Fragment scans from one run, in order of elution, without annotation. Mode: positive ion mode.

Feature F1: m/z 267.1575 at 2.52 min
105.0661=48 115.0407=61 120.0810=50 123.0769=54 125.0574=70 129.1027=57 145.0596=52 145.1003=54 146.0742=48 179.0721=61 180.0445=52 201.1237=52 203.0358=52 204.0156=57 205.0878=54 209.1136=78 227.0524=54 233.1126=87 247.1256=61 250.1099=89 265.1412=218 267.1557=999

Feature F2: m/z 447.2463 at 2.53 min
98.0231=81 112.0375=94 116.0694=54 130.0478=60 175.0678=116 185.0556=75 203.0654=139 219.0111=81 245.1845=446 246.1909=69 250.0764=77 259.0743=77 265.1405=73 270.1428=214 288.1495=152 289.1584=60 298.1380=999 299.1420=232 316.1480=661 317.1493=92 429.2267=116 447.2440=206

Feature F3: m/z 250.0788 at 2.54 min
77.8856=112 97.0100=136 110.9752=116 123.0777=112 125.0975=145 144.9806=112 148.1069=112 169.0843=257 171.0834=121 172.0913=170 173.1309=199 189.0987=145 191.1427=121 193.0600=145 203.1022=126 211.0063=121 213.1459=116 235.1037=116 238.0284=116 239.0817=126 239.1094=126 250.0760=999

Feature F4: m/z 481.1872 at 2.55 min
137.0574=987 138.0617=105 146.0537=99 158.1135=187 184.0756=105 187.1289=87 194.0739=120 204.1212=187 225.1150=111 237.0926=99 252.0788=117 253.0884=105 275.1600=87 279.1689=178 283.0900=96 284.1017=120 297.1115=208 315.1192=999 316.1274=214 337.1031=111 339.1184=165 463.1646=165

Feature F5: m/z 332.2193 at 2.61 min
96.0425=54 105.0321=354 137.0575=125 147.0448=78 149.0585=999 150.0611=137 151.0365=60 159.0318=63 163.0728=56 171.0651=56 173.1272=134 181.0477=69 189.0892=99 200.1549=54 201.1281=74 221.1257=58 242.1254=63 264.0936=58 266.0616=56 271.0268=60 285.1144=54 307.1414=58

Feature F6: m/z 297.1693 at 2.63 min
105.0326=312 105.0620=83 123.0450=139 125.0543=101 135.0769=87 157.1022=83 160.0778=97 162.0547=97 177.0904=239 178.0944=160 202.0750=87 208.0937=101 209.0843=90 214.0931=104 219.0423=104 221.1228=87 238.1265=104 245.0764=101 257.2449=191 275.2568=94 295.1483=135 297.1651=999

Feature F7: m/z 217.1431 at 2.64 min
95.0843=105 97.1006=108 107.0805=79 111.0788=79 125.0940=210 131.0958=89 135.0451=141 137.0952=85 143.0527=92 145.1062=89 146.0381=82 147.0345=79 153.0961=85 154.0405=197 154.9975=92 163.0421=95 166.9967=128 173.0941=118 185.1142=131 189.0845=99 196.0860=85 217.1414=999

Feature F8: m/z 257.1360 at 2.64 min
111.0777=80 123.0765=91 125.0952=84 129.0653=146 135.1121=99 139.0787=99 148.0415=84 149.0956=124 151.1051=143 153.0863=80 155.1125=102 158.0780=88 178.1262=84 179.0614=88 183.1026=84 201.1097=139 207.1354=135 222.1676=84 228.1369=84 237.0764=128 238.0130=91 257.1351=999

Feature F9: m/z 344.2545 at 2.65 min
105.0326=670 163.0745=999 164.0775=179 165.0708=84 178.0758=75 179.0801=84 181.0500=184 183.0976=79 185.1640=297 202.0766=95 206.0736=95 211.0743=272 213.1578=243 225.0890=179 229.1530=77 245.1797=120 263.1080=75 291.1009=104 309.1147=279 310.1146=77 342.1961=77 344.2587=82

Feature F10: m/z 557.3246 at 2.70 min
129.1025=66 143.1152=52 171.1080=33 181.0481=260 182.0499=42 186.1254=31 187.1308=34 199.0582=90 201.1229=62 213.0724=68 245.0757=38 247.1317=32 261.1094=50 283.1428=48 299.2038=29 325.0912=40 326.0938=40 343.0999=105 344.1049=46 555.1453=38 555.2004=33 557.3206=999

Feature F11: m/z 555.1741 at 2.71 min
120.0788=464 129.1019=348 143.1193=357 146.0910=241 159.0820=232 181.0480=999 214.1182=392 217.0735=250 219.1012=241 226.1982=241 227.0691=303 230.1182=250 247.1317=321 325.0904=553 337.1029=847 442.2598=571 443.2540=241 475.2722=250 513.9426=259 551.6461=232 551.9623=285 553.3127=277

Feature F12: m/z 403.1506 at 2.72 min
113.0693=999 114.0744=197 128.0567=75 132.1026=141 181.0410=95 217.0513=79 217.1058=88 248.1580=88 251.0918=102 258.1248=79 270.1831=85 271.1153=79 299.1008=79 339.0883=102 350.2049=79 353.2325=79 365.1654=85 369.1846=108 372.2124=118 385.7037=79 393.7091=79 401.2113=259

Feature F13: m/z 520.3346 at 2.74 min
133.0829=385 148.0561=84 177.1089=112 221.1365=100 223.1496=124 265.1060=129 267.1587=103 281.1360=315 283.1725=81 297.0947=91 308.1214=65 309.1828=79 327.2068=76 337.1089=72 356.7837=67 476.7298=67 485.2803=86 503.3051=999 504.3096=296 517.2283=122 517.7786=84 520.3298=681

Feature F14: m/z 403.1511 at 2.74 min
107.0501=90 113.0690=999 119.0180=93 132.0583=90 137.0612=86 151.0221=97 192.1142=86 205.0910=125 207.0641=147 217.0823=140 221.0815=175 246.1451=93 289.1112=93 292.1279=136 294.0746=107 296.1580=132 341.1830=107 345.0672=93 357.0917=111 369.0719=93 401.1689=97 401.2149=240

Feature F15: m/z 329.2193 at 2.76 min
105.0353=152 119.0853=73 147.0387=60 149.0593=403 152.0652=54 157.1072=52 158.0914=71 163.1144=58 169.0636=66 173.0889=54 179.0269=52 205.1245=52 208.0661=62 218.0941=64 221.0459=64 221.1139=54 223.1269=77 268.0077=56 327.0677=69 327.1420=64 327.1739=73 329.2165=999

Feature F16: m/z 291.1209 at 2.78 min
95.0500=75 107.0876=85 109.0629=98 109.0999=75 117.0322=88 119.0809=85 129.0626=88 135.0797=78 158.1080=85 163.0280=75 163.1473=78 167.1058=78 169.9980=91 176.1126=85 187.0798=85 193.1239=78 200.1351=85 207.1168=85 228.2389=85 235.1629=78 274.0759=81 291.1183=999

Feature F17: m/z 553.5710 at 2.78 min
129.0995=166 131.0913=150 133.0196=145 186.1224=295 195.1544=145 224.0771=145 229.1168=371 265.0701=209 267.0938=145 283.1461=161 307.1521=349 309.1642=172 323.1419=537 337.1012=166 339.1503=177 365.1268=183 367.1266=193 385.2251=150 414.2346=172 456.2892=156 517.1094=166 553.5663=999

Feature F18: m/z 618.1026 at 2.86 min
129.1024=96 169.0507=76 181.0487=200 182.0523=178 186.1196=101 204.0752=101 220.1099=74 241.0747=96 247.1303=76 279.0829=143 279.1159=91 307.1499=279 308.1492=81 313.0854=91 337.1046=79 362.1271=76 365.1382=158 488.5750=89 542.3081=106 595.2839=84 605.4993=76 618.1028=999

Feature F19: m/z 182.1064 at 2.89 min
100.9878=18 101.0951=18 107.0695=141 108.0741=11 113.0262=20 126.0430=14 129.0205=25 131.0370=32 145.0167=22 145.1202=10 147.0303=22 149.0469=36 154.0738=76 163.0271=18 163.1318=999 164.1356=109 165.1349=27 167.0573=15 175.0639=17 182.1048=769

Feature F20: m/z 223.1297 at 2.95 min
109.0642=65 115.0501=60 125.0925=77 142.0747=56 151.0326=60 151.0674=165 159.1169=58 160.0713=109 165.0958=58 167.0584=60 167.1059=58 175.0646=56 179.0672=60 180.0935=114 189.1262=111 191.1481=58 205.1174=63 207.0597=63 214.1164=215 214.1833=58 215.1183=58 223.1283=999

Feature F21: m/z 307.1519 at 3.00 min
107.0418=42 126.0621=44 153.0709=45 160.9910=64 163.0770=44 180.0722=44 211.0739=119 215.0816=65 219.0860=50 237.0601=44 239.0785=42 245.1092=59 256.1354=50 263.1037=55 264.1085=67 283.9956=45 288.1991=49 289.1298=50 290.8872=47 291.0974=62 305.1363=84 307.1491=999

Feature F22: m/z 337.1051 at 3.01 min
101.0618=61 111.1009=54 129.0675=54 140.0417=101 152.0107=66 155.0308=59 167.0702=61 191.1014=57 199.0791=54 213.0326=64 235.1458=73 261.7725=59 263.1801=68 264.0161=59 266.1654=68 277.1422=85 291.1477=59 307.0871=64 310.1732=57 335.1436=172 335.1731=80 337.1020=999

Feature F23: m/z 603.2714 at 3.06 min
167.0695=45 179.0721=29 181.0440=29 191.0390=31 209.0471=205 210.0489=34 227.0573=288 228.0593=50 245.0686=465 246.0732=61 247.0681=37 263.0791=287 291.1176=30 307.1501=54 337.1151=28 365.1347=50 415.1615=999 416.1650=170 416.2208=34 417.1714=49 419.1626=33 433.1751=57

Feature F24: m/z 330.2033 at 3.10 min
98.9761=97 105.0328=215 142.0937=145 143.1074=149 149.0584=999 150.0613=149 155.1037=342 159.0720=115 165.0856=104 167.1432=137 178.0546=108 184.0532=137 191.0877=104 220.1542=100 221.0578=104 274.1814=149 275.1655=163 285.1191=130 295.1612=152 295.1957=119 296.1636=149 313.1763=323

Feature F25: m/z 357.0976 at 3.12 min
105.0310=251 105.0702=91 109.0293=91 116.0630=98 141.0221=95 151.0734=102 163.0734=999 203.0378=98 205.0478=200 217.0446=131 235.0746=95 247.0620=135 255.1087=117 271.2397=102 305.0571=106 339.0808=135 340.1495=120 354.1894=120 355.1998=150 355.2300=106 355.2785=168 357.0943=142

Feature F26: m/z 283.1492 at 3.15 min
97.0649=55 109.0641=56 129.0682=35 139.0412=37 149.0932=54 153.0661=51 159.1146=62 164.0578=34 165.0657=42 183.0858=38 197.0226=37 197.1120=34 207.1369=34 225.0865=42 249.1438=49 249.1863=39 251.1274=49 253.0838=194 269.1402=83 281.1347=75 281.1716=51 283.1502=999

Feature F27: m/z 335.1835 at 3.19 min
118.0634=65 123.0930=62 141.0716=62 149.0572=163 150.0572=101 153.0952=72 201.0390=62 209.1518=67 220.1069=67 221.0429=65 236.1151=65 254.0712=72 258.0735=65 269.0697=65 275.0851=62 281.1723=62 288.1315=62 289.1076=95 317.1731=90 319.1483=62 333.1674=90 335.1800=999

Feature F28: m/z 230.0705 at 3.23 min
105.0322=495 106.0363=49 117.0003=25 149.0585=999 150.0623=102 151.0633=20 160.9915=35 161.9920=11 164.9886=11 179.0008=63 197.0104=43 207.0526=20 211.0949=508 212.0985=119 213.1010=23 215.0219=25 225.0620=26 230.0686=652

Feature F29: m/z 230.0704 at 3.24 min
98.9722=29 99.0750=30 105.0322=279 106.0381=82 109.0671=38 143.1098=33 149.0583=999 150.0624=146 153.0892=30 155.9679=30 160.9888=55 179.0031=123 185.0460=30 205.2014=33 207.0527=38 209.0642=30 210.0686=38 211.0948=492 211.1246=50 212.0981=116 225.0591=32 230.0688=440

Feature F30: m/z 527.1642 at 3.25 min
125.0558=79 126.0621=94 137.1022=66 138.0303=83 140.0429=137 153.0529=276 154.0605=133 181.0487=999 182.0549=75 185.0795=227 199.0622=90 207.0675=77 207.1283=60 224.0682=62 233.0800=101 249.0702=86 325.0896=101 343.0988=287 344.1044=83 365.1360=68 451.2805=66 525.2766=111

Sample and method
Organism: Homo sapiens
Acquired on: maXis
Material: skin swab
Title: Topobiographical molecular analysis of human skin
